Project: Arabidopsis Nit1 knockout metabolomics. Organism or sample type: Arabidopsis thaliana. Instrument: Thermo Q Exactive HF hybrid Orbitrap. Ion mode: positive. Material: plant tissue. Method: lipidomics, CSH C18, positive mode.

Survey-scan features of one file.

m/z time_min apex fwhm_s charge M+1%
409.3834 4.52 5.9e5 2 - -
429.3734 4.52 5.8e5 3 - -
626.5371 4.52 4.5e5 2 - -
397.3469 4.52 3.8e6 3 1 28
784.5553 4.52 2.6e6 3 1 46
444.4201 4.52 8.6e5 3 1 34
806.5775 4.52 8.4e5 3 1 54
406.7941 4.52 7.0e5 3 2 38
601.5195 4.53 4.9e6 4 1 41
878.5770 4.53 3.8e6 3 1 49
909.5008 4.53 1.1e6 3 1 60
417.3367 4.53 7.2e5 2 - -
734.5801 4.53 7.0e5 2 - -
780.5174 4.54 6.1e5 3 - -
796.5954 4.54 3.8e6 2 1 48
861.5508 4.54 1.8e6 3 1 52
774.5633 4.54 8.5e5 2 - -
403.7706 4.54 7.9e5 6 - -
309.2426 4.55 4.3e6 2 1 17
563.4677 4.55 3.7e6 2 1 46
192.1370 4.55 3.2e6 3 - -
937.5875 4.55 1.9e6 2 1 49
192.1425 4.55 1.9e6 3 - -
192.3880 4.55 1.6e6 3 - -
751.5350 4.55 1.2e6 2 - -
806.5357 4.55 9.2e5 2 - -
307.2273 4.55 9.0e5 3 - -
192.3932 4.55 9.0e5 3 - -
778.5370 4.56 5.3e6 3 1 54
236.0739 4.57 1.1e6 3 - -
189.6365 4.57 2.2e6 4 - -
756.1772 4.57 2.2e6 2 2 105
311.2585 4.57 1.5e6 4 - -
189.6419 4.57 1.4e6 3 - -
756.9523 4.57 9.4e5 4 - -
184.0735 4.59 4.3e6 6 - -
124.9999 4.59 1.1e6 4 - -
233.1535 4.60 2.3e6 4 - -
233.1607 4.60 1.5e6 3 - -
573.4880 4.61 3.8e6 3 1 50
233.4046 4.61 1.4e6 3 - -
233.4111 4.61 8.4e5 3 - -
786.5289 4.63 3.8e6 3 1 45
937.5864 4.63 3.5e6 3 - -
788.6410 4.63 2.1e6 4 - -
891.5634 4.63 1.1e6 4 - -
314.2772 4.63 1.0e6 4 - -
804.5526 4.64 5.0e6 2 1 31
776.5690 4.64 2.0e6 4 - -
304.2144 4.64 1.2e6 7 - -
599.5019 4.64 6.3e5 3 - -
750.5647 4.64 5.8e5 3 - -
570.5102 4.64 3.2e6 3 1 36
826.5956 4.65 1.7e6 3 1 56
963.6035 4.65 1.2e6 5 - -
339.2901 4.65 1.1e6 3 - -
806.5321 4.66 1.7e6 3 1 54
413.8020 4.66 1.1e6 3 2 84
198.6409 4.66 5.1e6 3 2 16
597.4882 4.66 4.3e6 3 1 45
198.6469 4.66 3.2e6 3 2 12
198.8917 4.66 2.5e6 3 - -
777.5539 4.66 2.2e6 3 1 72
198.8976 4.66 1.7e6 3 - -
137.3695 4.66 9.9e5 3 - -
153.8720 4.66 5.8e5 2 - -
821.5894 4.67 1.7e6 4 - -
137.3726 4.67 7.0e5 2 - -
184.6291 4.67 6.3e5 3 - -
184.6336 4.67 4.7e5 3 - -
743.4850 4.68 8.4e5 3 - -
217.0889 4.69 1.2e6 23 - -
815.5072 4.69 5.8e5 3 - -
179.1434 4.69 5.1e5 2 - -
601.4253 4.69 4.9e5 5 - -
186.1403 4.69 4.9e5 2 - -
919.5593 4.70 1.1e6 2 1 56
601.5196 4.70 8.9e5 3 - -
824.6169 4.70 8.8e5 3 - -
186.1353 4.70 7.7e5 3 - -
781.5587 4.70 7.3e5 4 - -
187.0618 4.70 7.3e5 4 - -
179.1387 4.70 7.1e5 3 - -
920.6316 4.70 7.0e5 2 - -
324.2173 4.70 9.6e5 3 - -
236.0742 4.70 8.6e5 19 - -
366.2643 4.71 7.1e5 5 - -
736.4909 4.72 1.6e6 4 1 45
232.1198 4.72 1.5e6 17 - -
769.5003 4.72 1.4e6 3 1 45
574.4915 4.72 1.2e6 4 - -
864.6205 4.72 8.4e5 2 1 51
874.6413 4.72 7.0e5 2 1 24
750.5278 4.72 4.9e5 4 - -
350.2545 4.72 5.5e5 4 - -
141.0006 4.73 4.3e6 32 - -
214.0778 4.73 1.4e6 18 - -
214.0997 4.73 1.0e6 13 - -
159.0305 4.73 7.9e5 20 - -
801.6118 4.73 5.5e5 2 - -
178.6235 4.73 3.9e6 4 - -
573.4877 4.73 3.0e6 4 - -
178.6286 4.73 2.7e6 4 - -
178.8743 4.73 1.6e6 4 - -
178.8793 4.73 1.1e6 4 - -
202.1429 4.73 8.1e5 4 - -
191.1326 4.73 7.6e5 3 - -
143.8732 4.73 7.3e5 3 - -
191.1378 4.73 5.2e5 3 - -
143.8767 4.73 5.0e5 2 - -
202.1485 4.73 5.0e5 3 - -
944.6476 4.73 4.6e5 3 - -
185.1274 4.75 4.6e6 3 2 12
754.5386 4.75 4.4e6 3 1 48
185.1328 4.75 3.2e6 3 2 12
185.3782 4.75 2.1e6 3 - -
185.3834 4.75 1.5e6 3 - -
160.0229 4.75 5.1e5 6 - -
798.5652 4.75 4.7e5 4 - -
579.5266 4.75 4.7e5 3 - -
478.4627 4.75 4.5e5 2 - -
599.5030 4.76 2.9e6 3 1 47
759.5642 4.76 7.5e5 3 - -
569.4357 4.77 3.0e6 3 - -
570.4397 4.77 1.8e6 3 - -
837.5496 4.77 1.7e6 3 1 56
706.5385 4.77 1.2e6 3 - -
704.5194 4.77 1.0e6 7 1 49
860.6031 4.77 4.9e5 2 - -
854.5758 4.77 3.3e6 3 1 38
641.5148 4.77 2.6e6 3 1 51
578.5222 4.77 2.2e6 3 - -
989.6183 4.77 1.8e6 4 1 55
738.5553 4.77 6.2e5 2 - -
762.5048 4.80 3.7e6 4 1 45
923.5157 4.80 2.2e6 3 1 78
156.1134 4.80 8.4e5 10 - -
903.5644 4.80 3.2e6 3 1 68
324.2173 4.80 2.8e6 9 1 20
909.5390 4.80 2.7e6 2 1 63
392.2880 4.80 2.0e6 12 - -
760.5948 4.80 1.9e6 3 1 44
799.5339 4.80 1.8e6 3 1 48
824.5802 4.80 1.2e6 4 - -
366.2644 4.80 1.2e6 12 - -
937.5882 4.80 1.1e6 2 1 39
395.3676 4.80 1.0e6 3 1 24
887.5698 4.80 8.6e5 3 1 79
673.4817 4.80 7.7e5 4 1 53
461.3633 4.80 7.4e5 4 - -
478.3897 4.80 6.6e5 6 1 29
350.2547 4.80 6.3e5 12 - -
712.4926 4.80 6.2e5 4 - -
242.1209 4.80 5.6e5 10 - -
790.5613 4.80 5.2e5 2 - -
188.0550 4.80 5.0e5 10 - -
874.6183 4.80 4.9e5 5 1 56
797.5198 4.80 4.9e5 3 1 60
214.1056 4.80 4.8e5 13 - -
228.1052 4.80 4.6e5 11 - -
338.3422 4.80 4.5e5 8 - -
787.5337 4.81 3.9e6 3 1 55
773.5185 4.81 1.7e6 3 1 51
214.0803 4.81 1.1e6 11 - -
200.0740 4.81 7.3e5 10 - -
436.3428 4.81 6.2e5 5 1 28
603.5006 4.81 5.8e5 3 - -
695.4640 4.82 9.7e5 3 1 45
863.5656 4.82 5.2e5 3 - -
700.5736 4.82 3.4e6 3 1 48
864.5885 4.82 2.4e6 3 1 56
722.5556 4.82 1.4e6 3 1 44
724.4895 4.82 6.3e5 3 1 40
927.4896 4.82 4.5e5 2 1 71
214.0738 4.83 5.3e5 11 - -
883.5383 4.85 2.9e6 3 1 64
236.1679 4.85 1.7e6 12 - -
411.3627 4.85 5.2e6 3 1 33
744.5620 4.85 4.0e6 3 1 45
150.0269 4.85 2.3e6 17 - -
747.6084 4.85 2.2e6 7 1 66
749.5180 4.85 1.7e6 3 1 39
810.5627 4.85 6.6e5 3 1 28
137.8734 4.85 5.0e5 3 - -
405.7861 4.85 4.7e5 2 2 47
233.1124 4.86 5.0e5 12 - -
199.1888 4.87 1.8e6 20 - -
908.6318 4.87 2.1e6 3 1 51
913.5882 4.87 2.0e6 3 1 43
792.5577 4.87 2.0e6 4 - -
919.5593 4.87 1.3e6 7 1 57
301.1411 4.87 1.3e6 7 - -
300.1449 4.87 1.2e6 11 - -
192.6391 4.87 8.6e5 3 - -
569.4361 4.87 7.3e5 2 1 31
944.6476 4.87 7.2e5 4 1 82
209.0811 4.87 6.2e5 4 - -
192.6446 4.87 5.4e5 4 - -
281.1653 4.87 5.3e5 11 - -
416.3653 4.87 5.3e5 4 1 35
605.5172 4.87 5.3e5 4 - -
695.6133 4.87 4.6e5 5 - -
425.8018 4.88 3.7e6 4 2 61
838.5970 4.88 6.2e5 3 1 58
187.0578 4.88 5.2e5 10 - -
601.5193 4.88 4.8e5 2 - -
604.4950 4.89 3.2e6 3 1 36
187.0619 4.89 8.0e5 10 - -
800.6556 4.89 5.3e5 7 1 70
258.0979 4.89 4.8e5 9 - -
885.5494 4.89 1.5e6 4 1 51
183.1353 4.89 1.4e6 3 - -
869.5436 4.89 1.2e6 3 1 63
429.3734 4.89 9.0e5 5 - -
183.1406 4.89 8.9e5 3 - -
816.6508 4.89 6.8e5 8 1 71
923.5175 4.89 6.7e5 3 1 63
990.5777 4.89 6.2e5 2 1 43
183.3862 4.89 5.7e5 3 - -
861.5796 4.89 5.6e5 3 1 43
909.5381 4.89 5.4e5 4 1 56
601.4257 4.89 5.4e5 4 - -
191.0706 4.89 5.2e5 6 - -
863.5652 4.90 3.9e6 3 1 49
786.5732 4.90 2.4e6 3 1 48
765.6191 4.90 7.9e5 4 - -
718.5385 4.90 6.4e5 3 1 21
901.5491 4.91 1.5e6 3 1 50
771.5156 4.92 5.3e6 3 1 49
794.5913 4.92 3.9e6 2 1 48
808.5493 4.92 3.1e6 4 1 50
404.7782 4.92 2.8e6 4 2 56
728.5244 4.92 1.8e6 4 - -
793.5647 4.92 1.0e6 5 - -
144.3771 4.92 9.6e5 2 - -
191.6364 4.92 9.1e5 2 2 39
740.5208 4.92 8.4e5 3 1 47
629.5147 4.92 7.6e5 2 - -
836.6375 4.92 7.6e5 2 1 47
972.6627 4.92 7.0e5 3 1 77
159.0112 4.92 6.7e5 10 - -
144.3807 4.92 6.3e5 2 - -
813.5493 4.92 5.9e5 2 - -
191.6419 4.92 5.9e5 2 - -
903.5637 4.93 1.4e6 4 1 75
572.5254 4.93 8.7e5 2 1 35
775.5327 4.93 5.4e5 2 - -
247.1668 4.93 5.0e5 11 - -
563.5035 4.95 2.4e6 2 1 32
752.5454 4.95 1.6e6 3 - -
763.5830 4.95 1.6e6 4 - -
784.5497 4.95 1.5e6 3 - -
184.0735 4.97 5.2e6 4 - -
311.2584 4.97 3.1e6 4 - -
758.9326 4.97 2.1e6 3 1 58
759.1817 4.97 5.4e5 4 - -
190.3916 4.97 4.4e5 4 - -
758.1887 4.98 2.6e6 4 - -
747.4720 4.98 1.2e6 3 - -
769.9196 4.98 1.1e6 3 - -
593.5114 4.98 3.2e6 6 1 41
233.6574 4.98 1.7e6 4 - -
233.6646 4.98 1.2e6 3 - -
233.9149 4.98 6.2e5 3 - -
124.9999 4.99 1.6e6 5 - -
233.9086 4.99 7.5e5 4 - -
263.2371 5.01 9.5e5 3 - -
887.4959 5.01 1.2e6 3 - -
216.0954 5.01 1.0e6 3 - -
728.5234 5.02 5.1e6 3 1 43
573.4880 5.02 4.4e6 6 1 44
789.5478 5.02 3.0e6 4 - -
339.2898 5.02 2.8e6 2 1 16
309.2428 5.02 2.1e6 2 - -
923.5187 5.02 1.4e6 3 - -
774.5898 5.02 9.1e5 3 - -
719.5918 5.02 8.5e5 5 - -
214.0777 5.03 1.3e6 7 - -
536.1659 5.03 8.8e5 3 - -
160.0229 5.03 8.1e5 5 - -
785.5025 5.03 2.8e6 2 - -
784.1829 5.03 8.6e5 4 - -
537.1661 5.03 7.2e5 2 - -
874.6177 5.04 4.9e6 3 1 54
808.5469 5.04 4.8e6 3 1 63
196.3936 5.04 4.7e6 3 - -
335.2583 5.04 4.4e6 3 1 23
196.3994 5.04 3.0e6 3 - -
192.6412 5.04 1.7e6 4 - -
404.7787 5.04 1.3e6 3 - -
196.6444 5.04 1.2e6 4 - -
192.6466 5.04 1.0e6 5 - -
753.5521 5.04 9.8e5 3 - -
192.8922 5.04 9.5e5 4 - -
795.5784 5.04 6.3e5 4 - -
714.5071 5.05 7.4e5 3 - -
784.9887 5.05 7.2e5 3 - -
720.5549 5.05 7.0e5 2 - -
960.6627 5.06 5.2e6 4 - -
799.6034 5.06 3.9e6 5 - -
909.5383 5.06 2.3e6 6 1 71
754.5385 5.06 1.2e6 4 1 68
962.6693 5.06 1.2e6 2 - -
444.4204 5.07 5.3e5 2 - -
925.5330 5.08 2.9e6 3 1 73
603.5348 5.08 2.0e6 3 1 45
792.5756 5.08 1.6e6 3 1 60
903.5631 5.08 1.3e6 3 1 69
199.1448 5.08 1.3e6 5 - -
600.5072 5.08 1.2e6 5 - -
615.2451 5.08 9.0e5 2 1 50
840.6133 5.08 5.7e5 3 - -
395.3675 5.08 4.5e5 1 - -
911.5415 5.09 9.0e5 3 1 35
779.5670 5.09 6.4e5 4 - -
905.5064 5.09 5.9e5 2 1 75
908.5246 5.09 5.2e5 3 - -
634.5412 5.09 5.1e5 3 - -
824.6261 5.10 2.9e6 3 1 53
324.2171 5.10 1.8e6 4 1 15
965.6186 5.10 1.5e6 3 1 64
301.1411 5.10 8.4e5 3 - -
760.2013 5.10 8.1e5 4 1 54
766.5350 5.10 8.0e5 2 - -
939.6033 5.10 7.9e5 3 - -
209.0810 5.10 6.3e5 3 - -
187.0577 5.10 5.7e5 3 - -
907.5188 5.10 5.1e5 3 - -
247.1668 5.10 4.9e5 6 - -
200.3838 5.10 4.6e5 2 - -
599.5038 5.10 2.7e6 5 - -
339.2896 5.10 2.5e6 3 1 25
817.5228 5.10 2.2e6 2 1 48
236.1678 5.10 1.7e6 4 - -
823.6050 5.10 1.4e6 3 - -
366.2640 5.10 1.0e6 4 1 33
783.5737 5.10 8.0e5 4 - -
199.3958 5.10 7.0e5 5 - -
478.3894 5.10 5.8e5 3 - -
429.3728 5.10 5.2e5 3 - -
607.3915 5.10 5.0e5 2 - -
191.0704 5.10 4.7e5 2 - -
738.5046 5.11 4.3e6 2 1 56
509.5043 5.11 1.5e6 3 1 29
586.4388 5.11 1.0e6 3 1 37
872.6375 5.11 8.8e5 2 1 65
350.2544 5.11 6.9e5 7 - -
156.1133 5.11 6.7e5 5 - -
242.1208 5.11 5.4e5 7 - -
924.2703 5.12 2.1e6 3 1 75
202.6466 5.13 1.2e6 2 - -
202.6525 5.13 7.6e5 3 - -
171.1493 5.13 5.5e5 8 - -
179.3781 5.13 5.4e6 3 - -
179.3831 5.13 3.6e6 3 - -
554.5151 5.13 3.0e6 4 - -
717.4515 5.13 2.5e6 4 - -
803.6293 5.13 1.4e6 2 1 45
179.6289 5.13 1.3e6 3 - -
716.1763 5.13 1.1e6 3 - -
716.8879 5.13 7.7e5 3 - -
202.8977 5.13 6.2e5 2 - -
555.5178 5.15 1.0e6 3 - -
922.6418 5.16 5.9e5 5 1 40
569.4360 5.16 5.6e5 3 - -
896.6230 5.16 5.3e5 2 - -
196.1487 5.17 4.5e6 3 2 13
923.5175 5.17 3.8e6 3 1 77
196.3936 5.17 3.4e6 3 - -
196.3994 5.17 2.1e6 3 - -
184.0735 5.17 1.3e6 2 - -
304.2090 5.17 1.1e6 4 - -
895.5219 5.17 1.1e6 3 - -
413.8018 5.17 9.1e5 5 - -
547.4000 5.17 7.5e5 3 - -
840.5868 5.17 4.5e6 3 1 46
758.4227 5.17 7.0e5 4 - -
790.6701 5.17 6.3e5 2 - -
806.5674 5.19 3.8e6 3 1 44
341.3055 5.19 1.4e6 3 1 27
335.2584 5.19 1.3e6 3 - -
601.5185 5.19 1.1e6 3 1 53
827.6004 5.19 6.8e5 3 - -
240.1613 5.19 5.8e5 3 - -
780.5552 5.19 5.7e5 3 - -
556.5305 5.20 2.5e6 2 1 47
756.5543 5.20 1.7e6 4 1 52
764.5248 5.20 1.3e6 3 1 59
643.5307 5.20 1.3e6 3 1 39
392.7784 5.20 1.1e6 2 2 57
185.6313 5.20 8.2e5 2 - -
185.6364 5.20 5.5e5 3 - -
868.6433 5.20 5.2e5 3 - -
988.6895 5.20 4.5e5 4 - -
585.4307 5.20 4.5e5 4 - -
827.5638 5.20 2.5e6 2 1 50
445.3679 5.21 3.0e6 4 1 32
366.2641 5.21 1.1e6 5 - -
801.5493 5.21 7.6e5 2 1 67
580.4938 5.21 7.3e5 2 1 55
